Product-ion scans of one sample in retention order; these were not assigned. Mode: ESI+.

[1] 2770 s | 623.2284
{"ions": [[141.0289, 125], [143.0342, 140], [171.0916, 149], [183.1819, 143], [184.0808, 250], [185.0692, 114], [193.1923, 140], [197.1529, 145], [201.1452, 257], [213.1665, 180], [239.2088, 439], [255.3055, 168], [263.2661, 136], [275.2715, 112], [280.9494, 108], [289.2009, 115], [291.2912, 114], [293.2253, 120], [313.3181, 1000], [337.3788, 132], [339.3127, 175], [341.2236, 165], [367.2435, 410], [467.4117, 120], [549.4598, 267], [559.5396, 144], [560.5678, 129], [563.5959, 214], [565.4186, 299], [567.2307, 992], [578.4081, 243], [587.6289, 120], [604.5429, 283], [605.4993, 882], [606.4828, 259], [611.4707, 195]]}

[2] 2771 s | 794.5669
{"ions": [[183.9827, 712], [339.2580, 86], [609.5282, 1000], [623.6038, 109], [653.5897, 76], [713.6189, 68], [776.6494, 60]]}

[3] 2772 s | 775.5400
{"ions": [[183.9547, 731], [185.0239, 58], [339.2799, 254], [385.3932, 41], [390.2816, 92], [391.3770, 66], [392.3900, 47], [450.3186, 75], [478.4934, 79], [520.1397, 52], [548.2382, 99], [575.7306, 48], [576.7145, 52], [589.5740, 73], [590.5228, 1000], [593.3893, 155], [603.6533, 83], [625.4873, 61], [634.5572, 98], [701.7023, 49], [716.4819, 385], [717.5018, 665], [731.4524, 75], [732.4640, 47], [739.3260, 79], [756.7970, 46], [757.5616, 370], [758.5642, 141]]}

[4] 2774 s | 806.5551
{"ions": [[183.9894, 1000], [184.9901, 137], [186.0689, 41], [385.3137, 93], [386.2643, 91], [589.5594, 57], [621.4821, 97], [649.6082, 60], [661.5083, 96], [665.6116, 58], [747.5874, 51], [788.6139, 145]]}

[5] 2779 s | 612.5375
{"ions": [[141.1190, 78], [142.1556, 60], [146.9097, 75], [169.1398, 56], [184.1384, 66], [203.1829, 76], [204.0870, 96], [264.2798, 78], [269.2345, 378], [270.1421, 340], [271.3145, 73], [272.1454, 94], [281.1006, 138], [282.0701, 134], [287.3114, 123], [288.3406, 79], [289.3244, 157], [290.3361, 115], [296.2487, 55], [307.3288, 258], [308.3040, 295], [327.3008, 122], [341.3605, 65], [355.1158, 397], [356.1108, 362], [357.1360, 1000], [358.0745, 171], [370.3390, 100], [372.2922, 58], [448.4009, 75], [535.2064, 114], [549.4100, 82], [554.4646, 64], [563.1530, 63], [594.5332, 269], [595.3759, 238]]}

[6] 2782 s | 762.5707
{"ions": [[183.9723, 1000], [184.9007, 59], [522.2457, 41], [575.5635, 46], [576.6299, 60], [577.5001, 286], [621.4937, 261], [704.5724, 195], [744.4799, 102]]}

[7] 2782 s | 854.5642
{"ions": [[184.0114, 1000], [184.8349, 42], [669.6207, 128], [767.5793, 410], [795.5690, 47], [836.6255, 99]]}

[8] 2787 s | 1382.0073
{"ions": [[678.5357, 794], [679.5084, 823], [692.5713, 95], [693.5892, 81], [704.5587, 1000], [705.5164, 899], [718.5524, 107], [719.6297, 115], [861.6626, 80], [862.5704, 54], [887.6581, 44], [888.6304, 60], [1323.9692, 51]]}

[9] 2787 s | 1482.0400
{"ions": [[678.5262, 177], [704.5481, 835], [718.5687, 105], [778.5359, 1000], [792.5486, 115], [804.5330, 299], [887.6725, 44], [961.7318, 41], [1423.0305, 48]]}

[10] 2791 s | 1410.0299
{"ions": [[704.5507, 653], [705.5668, 1000], [706.5387, 696], [718.5754, 98], [719.5887, 139], [720.5624, 85], [888.6807, 57], [889.6085, 50], [1351.0686, 41]]}

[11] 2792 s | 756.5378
{"ions": [[183.9855, 1000], [184.9979, 258], [186.0162, 94], [599.4961, 407], [615.4890, 115], [697.5430, 219], [738.4163, 52]]}

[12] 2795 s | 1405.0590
{"ions": [[701.5748, 628], [704.5149, 851], [718.5157, 84], [887.5386, 1000]]}

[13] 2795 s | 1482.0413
{"ions": [[678.5316, 46], [679.6230, 44], [704.5435, 538], [705.5643, 816], [706.5386, 417], [718.6835, 70], [719.5698, 118], [720.4939, 48], [778.5602, 655], [779.5887, 1000], [780.5588, 648], [792.5947, 64], [793.6876, 188], [794.6586, 123], [804.6708, 58], [805.6232, 84], [806.7103, 75], [888.6237, 41], [961.7935, 42], [1424.9128, 83]]}

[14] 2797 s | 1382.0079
{"ions": [[678.4831, 860], [692.5078, 124], [704.4895, 1000], [718.4863, 113], [887.5780, 65]]}

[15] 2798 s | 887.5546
{"ions": [[104.1065, 68], [184.0718, 1000], [313.2732, 96], [315.2668, 62], [371.2911, 113], [627.5297, 105], [702.5489, 70]]}

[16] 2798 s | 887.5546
{"ions": [[313.2682, 45], [371.2327, 135], [627.5471, 1000], [628.3907, 40], [701.6371, 78], [702.5635, 773], [704.6045, 271], [869.3540, 41]]}

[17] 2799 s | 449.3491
{"ions": [[85.0305, 178], [86.0676, 69], [99.1376, 134], [141.0508, 600], [142.0860, 514], [143.1386, 111], [149.0379, 106], [149.9251, 55], [289.1185, 361], [290.1039, 956], [291.0834, 1000], [308.2054, 168], [309.1991, 162], [313.2880, 50], [391.2267, 67], [430.0320, 68], [431.4250, 163], [432.4111, 48], [433.2106, 40]]}

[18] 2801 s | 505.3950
{"ions": [[165.1461, 385], [166.1382, 49], [168.0747, 120], [187.1082, 178], [222.0104, 150], [257.2702, 94], [259.2960, 102], [263.2086, 155], [281.1063, 189], [282.1463, 195], [283.1122, 670], [321.3230, 63], [329.8050, 166], [341.1546, 295], [364.4478, 195], [368.3520, 91], [395.2493, 115], [401.1453, 279], [403.3494, 95], [406.3961, 62], [415.2652, 133], [417.1645, 1000], [418.0997, 114], [428.3566, 65], [429.5205, 76], [432.4396, 179], [446.5091, 198], [447.3668, 221], [460.4510, 602], [463.5364, 111], [469.6780, 99], [471.2601, 101], [472.6507, 169], [487.4041, 591], [488.7550, 916], [505.4011, 548]]}

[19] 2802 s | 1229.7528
{"ions": [[371.3669, 50], [476.2983, 63], [510.2336, 42], [704.6956, 87], [705.4363, 320], [706.9518, 75], [778.6584, 99], [807.9604, 124], [817.3940, 50], [848.7858, 114], [901.2168, 58], [938.8140, 1000], [999.7058, 83], [1001.5192, 57], [1008.8180, 97], [1044.6519, 44], [1046.7318, 67], [1067.6616, 92], [1185.6750, 99], [1211.8306, 186]]}

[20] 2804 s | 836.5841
{"ions": [[183.9837, 145], [568.2684, 115], [651.5125, 85], [652.5757, 162], [653.5538, 1000], [697.5978, 55], [779.5714, 73], [806.5635, 56], [820.5756, 115]]}

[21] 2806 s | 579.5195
{"ions": [[123.1560, 17], [135.0032, 42], [136.1149, 13], [139.0915, 14], [149.1248, 17], [151.1151, 35], [152.0757, 13], [153.0332, 10], [163.1280, 12], [165.1940, 26], [165.9449, 12], [181.1111, 11], [239.1754, 77], [240.2280, 103], [241.2638, 49], [247.3032, 70], [248.2496, 70], [249.1957, 17], [265.1693, 173], [266.1664, 257], [267.1608, 128], [279.2148, 11], [296.2435, 12], [321.3508, 23], [322.1870, 71], [323.2535, 45], [505.4940, 78], [521.4389, 13], [523.5793, 31], [534.4838, 11], [561.3899, 75], [562.4545, 25], [579.5188, 1000]]}

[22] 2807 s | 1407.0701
{"ions": [[701.6166, 40], [702.6116, 60], [704.5040, 1000], [705.4660, 85], [706.4997, 60], [718.5003, 145], [887.6040, 97], [888.5906, 80], [889.6168, 104]]}

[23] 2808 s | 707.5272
{"ions": [[184.0717, 1000], [185.0752, 308], [186.0760, 201]]}

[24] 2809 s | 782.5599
{"ions": [[184.0080, 1000], [185.0219, 140], [186.0927, 56], [625.5941, 82], [641.5370, 331], [723.5486, 51], [764.5989, 113]]}

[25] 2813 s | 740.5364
{"ions": [[183.9680, 506], [184.9021, 49], [247.3019, 51], [265.1614, 47], [266.1812, 58], [303.2409, 48], [377.2604, 74], [599.5067, 1000], [604.7124, 65], [616.9855, 59], [617.6235, 190], [681.5505, 113], [722.5215, 272], [723.5646, 64]]}

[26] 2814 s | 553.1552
{"ions": [[123.1469, 85], [125.1530, 52], [137.0559, 142], [138.1647, 73], [151.1835, 91], [152.1379, 48], [221.1652, 99], [222.2484, 72], [237.0204, 560], [238.0591, 548], [239.1914, 1000], [240.2112, 879], [241.2310, 66], [504.1410, 334], [534.7944, 52], [535.9954, 236]]}

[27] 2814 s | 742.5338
{"ions": [[184.0174, 1000], [382.3017, 53], [601.5620, 111], [683.4410, 158], [724.5203, 55]]}

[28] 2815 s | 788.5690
{"ions": [[183.9966, 1000], [477.3390, 47], [478.3411, 52], [601.5514, 44], [602.5574, 52], [603.5146, 353], [646.4542, 41], [647.5193, 427], [729.4666, 41], [770.4570, 48]]}

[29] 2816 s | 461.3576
{"ions": [[83.1161, 85], [113.1167, 43], [141.0441, 833], [149.1478, 65], [155.0618, 602], [167.0724, 69], [289.1019, 1000], [303.0688, 635], [307.2518, 454], [321.2130, 292], [443.3972, 57]]}

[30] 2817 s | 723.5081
{"ions": [[146.9803, 139], [184.0717, 369], [185.0761, 56], [540.4704, 1000], [664.4606, 211]]}

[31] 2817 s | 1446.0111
{"ions": [[641.7015, 44], [694.5436, 62], [704.5762, 953], [716.5782, 73], [718.5242, 54], [741.3263, 206], [742.6617, 1000], [756.7242, 48], [800.5066, 81], [825.9052, 51], [828.5276, 87], [877.5836, 198], [887.6552, 60], [891.4308, 122], [925.3141, 71], [1192.7700, 40], [1402.4596, 163]]}

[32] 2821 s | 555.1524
{"ions": [[237.0501, 678], [238.0283, 886], [239.0052, 1000], [240.0624, 625], [241.2379, 85], [506.0471, 779], [506.8410, 44], [537.6003, 257], [538.2252, 424]]}

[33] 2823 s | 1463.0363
{"ions": [[443.3505, 44], [638.1226, 105], [677.3066, 45], [679.6282, 59], [704.4802, 409], [705.5031, 435], [718.5256, 43], [729.5844, 204], [733.5443, 51], [755.5109, 110], [759.5853, 1000], [772.4425, 107], [773.9247, 136], [785.6827, 56], [893.9589, 52], [911.6486, 86], [941.6117, 82], [945.7905, 59]]}

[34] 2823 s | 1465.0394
{"ions": [[642.3215, 66], [704.5626, 687], [705.7209, 148], [719.7599, 448], [760.8174, 662], [761.6320, 951], [775.6823, 87], [855.5709, 56], [896.5331, 1000], [1134.5034, 49], [1208.7130, 195], [1254.6729, 147]]}

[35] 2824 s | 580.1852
{"ions": [[123.0766, 59], [152.1676, 59], [164.1922, 45], [184.0294, 105], [191.1243, 111], [194.9796, 90], [213.1738, 50], [221.1879, 65], [237.0936, 98], [238.1157, 136], [240.2982, 171], [241.2546, 54], [248.2908, 166], [249.1481, 68], [265.2652, 61], [268.3161, 71], [269.1980, 45], [297.2911, 49], [324.2463, 53], [415.4258, 43], [432.2998, 65], [446.2661, 53], [476.8831, 112], [478.1945, 47], [485.3672, 52], [497.8599, 55], [499.5376, 47], [500.7760, 70], [507.5261, 46], [520.4533, 41], [525.1701, 394], [536.1628, 65], [545.5568, 141], [562.5333, 341], [563.3883, 1000]]}

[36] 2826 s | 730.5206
{"ions": [[184.0073, 1000], [185.0276, 265], [186.0264, 113]]}

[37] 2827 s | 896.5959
{"ions": [[183.9983, 1000], [184.9934, 230], [186.0522, 62], [711.7429, 49]]}

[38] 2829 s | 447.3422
{"ions": [[85.1207, 134], [99.0221, 169], [141.0659, 634], [148.9639, 108], [289.0797, 1000], [307.1097, 234], [429.3441, 56]]}

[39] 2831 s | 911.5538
{"ions": [[109.1000, 42], [119.0832, 43], [143.0838, 62], [157.0987, 44], [159.1163, 58], [169.0987, 64], [171.1164, 48], [183.1143, 59], [184.0717, 331], [185.1312, 79], [194.1631, 41], [211.1470, 68], [213.1611, 83], [225.1623, 58], [227.1768, 71], [267.2085, 65], [267.2670, 41], [269.2247, 191], [283.2396, 73], [293.2244, 283], [311.2349, 548], [327.2278, 63], [341.3025, 1000], [349.2517, 40], [367.2604, 841], [385.2701, 113], [395.3142, 113], [551.4662, 106], [634.9501, 46], [651.5294, 583], [669.5406, 109], [837.3177, 42], [911.5532, 65]]}

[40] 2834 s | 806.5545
{"ions": [[183.9873, 1000], [184.9758, 180], [186.0901, 70], [480.4453, 59], [589.5098, 161], [788.5935, 168]]}

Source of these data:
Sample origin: Mus musculus
Preparation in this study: Modified Folch chloroform-methanol-water extraction; lipid layer in methanol; nanoUPLC HSS T3 column, 90 min gradient; Velos Orbitrap, HCD and CID, positive mode.
Sample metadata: material: lung; strain: C57BL/6J; method: LC-MS/MS lipidomics, HSS T3 column, Velos Orbitrap, positive mode
Dataset: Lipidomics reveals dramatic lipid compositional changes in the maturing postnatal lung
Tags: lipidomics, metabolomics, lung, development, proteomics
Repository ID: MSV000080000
